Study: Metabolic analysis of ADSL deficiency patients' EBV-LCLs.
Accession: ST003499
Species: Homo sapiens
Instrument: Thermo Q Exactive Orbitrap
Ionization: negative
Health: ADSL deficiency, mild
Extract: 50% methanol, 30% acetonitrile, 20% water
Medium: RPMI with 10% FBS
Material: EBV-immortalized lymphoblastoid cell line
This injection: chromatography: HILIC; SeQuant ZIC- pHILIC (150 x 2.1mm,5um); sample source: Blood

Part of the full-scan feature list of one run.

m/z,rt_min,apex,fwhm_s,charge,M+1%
219.185,2.58,1.1e5,14,-,-
287.114,2.58,1.0e5,8,-,-
255.124,2.58,1.0e5,9,-,-
217.108,2.58,1.0e5,6,-,-
123.045,2.58,1.0e5,7,-,-
198.077,2.58,9.6e4,8,-,-
196.098,2.58,9.6e4,16,-,-
315.145,2.58,9.5e4,7,-,-
154.051,2.58,9.5e4,6,-,-
145.087,2.58,9.4e4,10,-,-
309.135,2.58,9.4e4,5,-,-
188.035,2.58,9.3e4,8,-,-
299.114,2.58,9.2e4,7,-,-
183.066,2.58,9.1e4,6,-,-
295.119,2.58,8.9e4,9,-,-
154.942,2.58,8.4e4,10,-,-
285.098,2.58,8.3e4,11,-,-
139.076,2.58,8.2e4,11,-,-
212.093,2.58,7.9e4,9,-,-
300.120,2.58,7.9e4,6,-,-
125.024,2.58,7.9e4,9,-,-
138.056,2.58,7.7e4,14,-,-
311.114,2.58,7.6e4,13,-,-
111.009,2.58,7.5e4,5,-,-
92.026,2.58,7.1e4,29,-,-
148.041,2.58,7.0e4,11,-,-
242.104,2.58,6.9e4,37,-,-
323.151,2.58,6.3e4,10,-,-
225.113,2.58,6.2e4,13,-,-
213.113,2.58,5.9e4,18,-,-
454.112,2.60,5.2e5,5,-,-
482.255,2.60,4.8e5,8,2,53
99.056,2.60,4.2e5,9,-,-
226.552,2.60,4.1e5,5,-,-
361.151,2.60,4.0e5,5,-,-
156.067,2.60,3.6e5,8,-,-
103.040,2.60,3.3e5,13,-,-
162.023,2.60,3.3e5,5,-,-
166.051,2.60,2.6e5,13,-,-
175.061,2.60,1.6e5,39,-,-
145.014,2.60,1.5e5,4,-,-
471.262,2.60,1.4e5,6,-,-
201.088,2.60,1.3e5,5,-,-
481.247,2.60,1.3e5,5,-,-
184.062,2.60,1.3e5,20,-,-
126.056,2.60,1.0e5,9,-,-
247.083,2.60,9.6e4,10,-,-
195.066,2.60,6.0e4,11,-,-
136.040,2.60,5.7e4,42,-,-
483.263,2.62,3.4e5,8,2,46
125.900,2.62,2.7e5,19,-,-
132.868,2.62,2.7e5,13,-,-
172.098,2.62,2.0e5,9,-,-
470.255,2.62,1.8e5,5,2,46
127.897,2.62,1.4e5,78,-,-
154.015,2.62,9.4e4,6,-,-
178.815,2.64,4.7e5,16,-,-
176.817,2.64,3.3e5,21,-,-
180.813,2.64,2.1e5,21,-,-
226.761,2.64,5.7e4,9,-,-
99.926,2.64,5.1e4,15,-,-
213.053,2.66,8.2e4,6,-,-
113.036,2.66,7.6e4,23,-,-
80.917,2.68,2.4e5,13,-,-
220.767,2.68,1.1e5,43,-,-
119.071,2.68,5.3e4,8,-,-
437.241,2.68,5.2e4,20,-,-
195.906,2.70,1.3e5,56,-,-
150.056,2.70,1.1e5,13,-,-
114.902,2.70,5.1e4,35,-,-
73.030,2.73,4.8e5,6,-,-
93.019,2.73,7.8e4,40,-,-
186.041,2.73,7.2e4,19,-,-
219.186,2.75,1.1e5,30,-,-
219.167,2.75,9.3e4,19,-,-
252.088,2.75,8.8e4,20,-,-
371.066,2.75,5.6e4,23,-,-
310.878,2.75,5.3e4,13,-,-
219.193,2.75,5.0e4,32,-,-
223.798,2.75,4.9e4,19,-,-
102.056,2.77,6.0e5,8,-,-
179.035,2.79,2.8e5,20,-,-
281.099,2.79,1.9e5,22,-,-
146.082,2.81,5.9e4,8,-,-
298.030,2.81,5.1e4,20,-,-
262.067,2.81,5.0e4,18,-,-
162.077,2.83,2.7e5,10,-,-
240.085,2.83,1.1e5,23,-,-
140.035,2.83,6.8e4,45,-,-
392.069,2.83,6.4e4,23,-,-
300.028,2.85,5.2e4,23,-,-
219.160,2.85,5.1e4,15,-,-
94.984,2.85,4.9e4,13,-,-
73.030,2.87,5.5e5,23,-,-
125.900,2.87,1.9e5,5,-,-
103.999,2.89,6.0e5,16,-,-
220.108,2.89,5.3e4,20,-,-
377.983,2.92,7.6e4,37,-,-
144.030,2.92,5.8e4,27,-,-
95.980,2.94,3.9e5,96,-,-
154.037,2.94,7.8e4,33,-,-
103.060,2.94,4.9e4,16,-,-
295.228,2.94,4.9e4,9,-,-
160.849,2.94,4.9e4,22,-,-
80.917,2.96,2.7e5,19,-,-
110.976,2.96,2.3e5,21,-,-
140.986,2.96,4.9e4,32,-,-
232.925,2.98,2.5e5,56,-,-
94.977,2.98,5.0e4,10,-,-
125.900,3.00,2.3e5,14,-,-
131.054,3.02,8.4e4,28,-,-
290.030,3.06,6.3e4,46,-,-
219.161,3.06,5.1e4,13,-,-
190.072,3.08,3.1e5,25,-,-
154.947,3.08,2.9e5,54,-,-
144.067,3.08,1.7e5,23,-,-
172.062,3.08,8.9e4,20,-,-
233.924,3.08,4.8e4,45,-,-
158.046,3.10,6.0e4,10,-,-
219.158,3.10,5.1e4,29,-,-
173.045,3.13,6.1e5,25,1,10
156.943,3.13,7.0e4,34,-,-
88.004,3.13,6.1e4,28,-,-
288.071,3.13,5.6e4,14,-,-
192.911,3.13,5.0e4,38,-,-
348.014,3.15,1.1e5,14,-,-
272.922,3.15,8.6e4,20,-,-
243.081,3.15,8.1e4,23,-,-
167.021,3.15,7.0e4,19,-,-
215.129,3.15,6.6e4,32,-,-
249.063,3.15,4.9e4,6,-,-
329.085,3.17,2.6e5,13,-,-
266.090,3.17,2.3e5,13,-,-
346.016,3.17,1.3e5,11,-,-
168.014,3.19,5.2e4,21,-,-
84.951,3.19,5.0e4,11,-,-
395.132,3.19,4.8e4,10,-,-
103.999,3.21,5.8e5,44,-,-
124.002,3.21,8.2e4,39,-,-
150.002,3.21,5.0e4,24,-,-
80.917,3.23,3.0e5,28,-,-
129.019,3.23,2.7e5,6,-,-
125.900,3.23,2.1e5,14,-,-
272.883,3.23,9.7e4,51,-,-
83.036,3.23,9.4e4,10,-,-
89.047,3.23,8.3e4,6,-,-
89.032,3.25,4.7e5,6,-,-
82.954,3.25,1.1e5,19,-,-
89.021,3.27,2.3e5,11,-,-
89.001,3.27,1.1e5,8,-,-
252.884,3.27,1.1e5,53,-,-
268.925,3.27,1.0e5,51,-,-
288.986,3.27,8.9e4,9,-,-
334.897,3.29,2.3e5,58,-,-
94.030,3.29,1.0e5,108,-,-
192.998,3.29,6.9e4,21,-,-
196.028,3.31,2.5e5,24,-,-
254.882,3.31,1.3e5,53,-,-
256.086,3.31,7.1e4,10,-,-
163.040,3.31,6.5e4,18,-,-
330.171,3.34,6.0e4,23,-,-
162.960,3.36,6.1e5,73,-,-
228.932,3.36,5.9e5,68,-,-
298.990,3.36,5.1e5,9,-,-
206.047,3.36,2.4e5,69,-,-
307.112,3.36,2.2e5,27,-,-
167.058,3.36,2.2e5,231,-,-
168.050,3.36,2.1e5,228,-,-
312.012,3.36,1.4e5,48,-,-
71.014,3.36,1.4e5,34,-,-
312.915,3.36,1.1e5,57,-,-
156.943,3.36,8.9e4,13,-,-
96.960,3.36,7.3e4,10,-,-
125.036,3.36,7.3e4,6,-,-
245.103,3.36,6.7e4,13,-,-
217.072,3.36,6.5e4,5,-,-
244.906,3.36,6.2e4,16,-,-
219.191,3.36,6.2e4,9,-,-
294.904,3.38,2.5e5,63,-,-
400.868,3.38,1.6e5,61,-,-
169.066,3.38,9.5e4,63,-,-
272.922,3.38,9.0e4,6,-,-
219.143,3.38,6.8e4,9,-,-
170.997,3.40,6.6e5,56,-,-
94.993,3.40,7.3e4,10,-,-
134.973,3.40,6.7e4,18,-,-
87.009,3.42,4.4e5,33,-,-
174.955,3.42,1.5e5,56,-,-
156.963,3.42,1.1e5,8,-,-
88.956,3.42,8.3e4,14,-,-
178.072,3.42,7.1e4,11,-,-
89.028,3.44,6.6e5,11,-,-
89.029,3.44,2.7e5,15,-,-
173.957,3.44,2.6e5,54,-,-
272.019,3.44,7.4e4,18,-,-
118.005,3.44,7.1e4,11,-,-
109.029,3.44,6.5e4,19,-,-
202.072,3.44,6.3e4,23,-,-
125.900,3.46,2.5e5,16,-,-
112.052,3.48,6.3e5,14,-,-
114.936,3.48,1.5e5,15,-,-
148.040,3.48,7.7e4,9,-,-
115.051,3.48,6.2e4,23,-,-
125.024,3.48,5.7e4,8,-,-
94.978,3.48,4.9e4,20,-,-
72.993,3.50,6.5e4,5,-,-
144.103,3.50,5.5e4,11,-,-
241.108,3.53,5.0e4,10,-,-
283.079,3.55,7.3e4,20,-,-
211.009,3.55,6.7e4,21,-,-
167.035,3.55,5.1e4,13,-,-
89.033,3.57,6.0e5,5,-,-
235.954,3.57,3.5e5,21,-,-
89.015,3.57,3.5e5,14,-,-
313.931,3.57,1.1e5,21,-,-
219.207,3.57,6.4e4,8,-,-
164.058,3.57,5.0e4,10,-,-
266.741,3.59,6.3e4,16,-,-
444.199,3.61,9.8e4,36,1,43
219.185,3.61,9.7e4,13,-,-
120.067,3.61,8.0e4,16,-,-
84.009,3.63,6.6e5,5,-,-
148.062,3.63,2.3e5,15,-,-
249.049,3.63,9.9e4,11,-,-
101.981,3.63,7.2e4,18,-,-
172.024,3.63,5.4e4,8,-,-
204.064,3.65,8.2e4,13,-,-
269.212,3.65,6.7e4,16,-,-
211.057,3.65,5.9e4,13,-,-
125.900,3.67,2.5e5,31,-,-
147.045,3.67,6.7e4,11,-,-
174.077,3.67,5.7e4,9,-,-
243.062,3.69,2.5e5,13,-,-
338.037,3.69,7.0e4,14,-,-
152.002,3.69,5.7e4,16,-,-
102.056,3.71,6.6e5,14,-,-
306.058,3.71,5.8e5,11,1,12
183.103,3.71,7.7e4,9,-,-
322.989,3.71,7.3e4,8,-,-
128.030,3.73,2.6e5,8,-,-
99.020,3.73,7.4e4,9,-,-
315.058,3.73,6.5e4,18,-,-
324.987,3.73,5.3e4,11,-,-
207.830,3.73,5.2e4,10,-,-
298.047,3.73,5.1e4,20,-,-
267.084,3.73,5.0e4,16,-,-
149.045,3.73,4.8e4,20,-,-
219.186,3.76,1.3e5,35,-,-
135.066,3.76,7.5e4,10,-,-
401.939,3.76,6.4e4,6,-,-
123.045,3.76,5.2e4,39,-,-
315.097,3.76,5.2e4,14,-,-
372.105,3.78,3.0e5,13,1,19
129.032,3.78,2.1e5,8,-,-
225.077,3.78,5.1e4,26,-,-
121.066,3.78,4.8e4,8,-,-
328.046,3.80,6.8e4,19,-,-
219.210,3.80,6.1e4,11,-,-
374.121,3.80,5.1e4,5,-,-
128.022,3.82,3.2e5,5,-,-
300.120,3.82,5.5e4,6,-,-
141.011,3.82,4.9e4,20,-,-
73.030,3.84,5.2e5,48,-,-
361.946,3.84,1.2e5,34,-,-
129.056,3.86,4.2e5,15,-,-
237.092,3.86,3.2e5,30,1,7
129.032,3.88,3.7e5,9,-,-
129.019,3.88,2.5e5,40,-,-
430.085,3.88,1.2e5,23,-,-
219.144,3.88,6.3e4,8,-,-
191.013,3.88,5.3e4,24,-,-
374.157,3.90,6.5e4,15,-,-
154.051,3.90,5.6e4,6,-,-
330.171,3.90,5.6e4,31,-,-
323.024,3.92,2.2e5,29,-,-
114.936,3.92,1.4e5,14,-,-
452.067,3.92,8.6e4,24,-,-
191.031,3.92,8.4e4,10,-,-
201.113,3.92,6.0e4,35,-,-
111.020,3.94,3.9e5,54,-,-
301.042,3.94,2.9e5,29,-,-
212.835,3.94,1.7e5,112,-,-
128.054,3.94,1.5e5,11,-,-
303.998,3.94,1.4e5,28,-,-
135.031,3.94,1.3e5,11,-,-
128.044,3.94,1.1e5,16,-,-
128.015,3.94,1.1e5,10,-,-
215.838,3.94,6.1e4,9,-,-
558.031,3.94,5.4e4,15,-,-
257.078,3.96,5.4e5,24,1,13
227.961,3.96,2.8e5,29,-,-
220.767,3.96,1.9e5,20,-,-
303.001,3.96,1.9e5,29,1,25
295.974,3.96,1.8e5,44,-,-
333.131,3.96,6.6e4,15,-,-
167.035,3.96,5.4e4,11,-,-
80.012,3.98,4.5e5,35,-,-
224.763,3.98,2.7e5,38,-,-
212.018,3.98,2.5e5,34,-,-
90.971,3.98,2.3e5,151,-,-
180.813,3.98,2.0e5,52,-,-
80.917,3.98,1.8e5,26,-,-
156.943,3.98,1.0e5,18,-,-
183.993,3.98,7.4e4,13,-,-
239.065,3.98,7.2e4,15,-,-
226.761,3.98,7.1e4,14,-,-
96.960,3.98,6.9e4,6,-,-
234.000,3.98,6.3e4,26,-,-
219.142,3.98,6.0e4,8,-,-
86.000,3.98,5.6e4,6,-,-
165.991,3.98,5.2e4,24,-,-
241.108,3.98,5.0e4,12,-,-
223.109,3.98,4.8e4,11,-,-
176.817,4.01,3.0e5,54,-,-
339.123,4.01,1.4e5,28,-,-
127.994,4.01,1.2e5,16,-,-
363.017,4.01,1.0e5,31,-,-
224.023,4.01,1.0e5,24,-,-
176.056,4.01,8.9e4,15,-,-
317.079,4.01,8.9e4,24,-,-
134.866,4.01,6.8e4,11,-,-
401.939,4.01,6.1e4,20,-,-
271.881,4.01,5.2e4,20,-,-
128.062,4.01,5.2e4,12,-,-
379.978,4.03,1.8e5,29,-,-
128.075,4.03,1.3e5,19,-,-
219.165,4.03,1.3e5,93,-,-
219.167,4.03,1.0e5,25,-,-
82.030,4.03,9.7e4,167,-,-
155.035,4.03,5.7e4,9,-,-
108.046,4.03,5.6e4,13,-,-
94.993,4.03,4.8e4,14,-,-
218.086,4.05,2.3e5,28,-,-
139.023,4.05,8.6e4,36,-,-
368.108,4.05,5.9e4,15,-,-
259.083,4.05,5.7e4,15,-,-
474.049,4.05,5.6e4,24,-,-
190.016,4.05,5.6e4,8,-,-
178.815,4.07,4.3e5,71,-,-
126.905,4.07,1.7e5,248,-,-
366.167,4.07,8.1e4,21,-,-
269.249,4.07,5.6e4,21,-,-
255.982,4.09,3.7e5,36,-,-
226.084,4.09,1.8e5,16,-,-
128.047,4.09,1.6e5,19,-,-
128.026,4.09,1.4e5,20,-,-
140.986,4.09,1.2e5,20,-,-
127.996,4.09,9.9e4,5,-,-
428.988,4.09,7.4e4,25,-,-
308.099,4.09,7.0e4,29,-,-
182.810,4.09,5.8e4,23,-,-
355.127,4.09,5.7e4,10,-,-
99.082,4.09,5.5e4,8,-,-
200.174,4.09,5.0e4,14,-,-
349.126,4.11,1.2e5,24,-,-
128.076,4.11,1.1e5,5,-,-
136.040,4.11,6.4e4,9,-,-
297.135,4.11,5.6e4,9,-,-
129.032,4.13,4.3e5,8,-,-
128.051,4.13,3.1e5,20,-,-
125.900,4.13,2.8e5,36,-,-
196.867,4.13,1.4e5,91,-,-
128.055,4.13,6.7e4,13,-,-
245.103,4.13,5.2e4,10,-,-
116.035,4.15,5.1e5,9,-,-
128.021,4.15,3.1e5,13,-,-
103.015,4.15,5.7e4,10,-,-
128.031,4.17,6.1e5,31,-,-
155.010,4.17,2.9e5,30,-,-
126.020,4.17,2.9e5,30,-,-
297.071,4.17,2.2e5,18,-,-
132.868,4.19,1.6e5,58,-,-
208.028,4.19,7.8e4,25,-,-
141.056,4.19,7.5e4,155,-,-
241.072,4.19,5.7e4,8,-,-
114.936,4.22,1.6e5,14,-,-
128.024,4.22,1.3e5,28,-,-
134.865,4.22,1.0e5,37,-,-
127.997,4.22,7.1e4,9,-,-
173.118,4.22,6.2e4,13,-,-
171.031,4.22,5.9e4,86,-,-
136.863,4.24,5.5e4,10,-,-
187.072,4.26,3.8e5,30,-,-
281.112,4.26,9.9e4,14,-,-
93.019,4.26,9.1e4,21,-,-
130.095,4.26,7.9e4,28,-,-
177.034,4.26,6.9e4,34,-,-
137.024,4.26,6.5e4,42,-,-
170.090,4.26,5.7e4,18,-,-
74.025,4.28,3.1e5,33,-,-
129.019,4.30,2.3e5,40,-,-
168.028,4.30,2.0e5,30,-,-
219.186,4.30,1.1e5,10,-,-
215.093,4.30,1.0e5,40,-,-
139.051,4.30,7.9e4,25,-,-
130.072,4.30,6.7e4,5,-,-
130.102,4.30,6.4e4,10,-,-
150.002,4.30,4.8e4,24,-,-
144.030,4.32,5.0e5,30,-,-
80.917,4.32,2.1e5,16,-,-
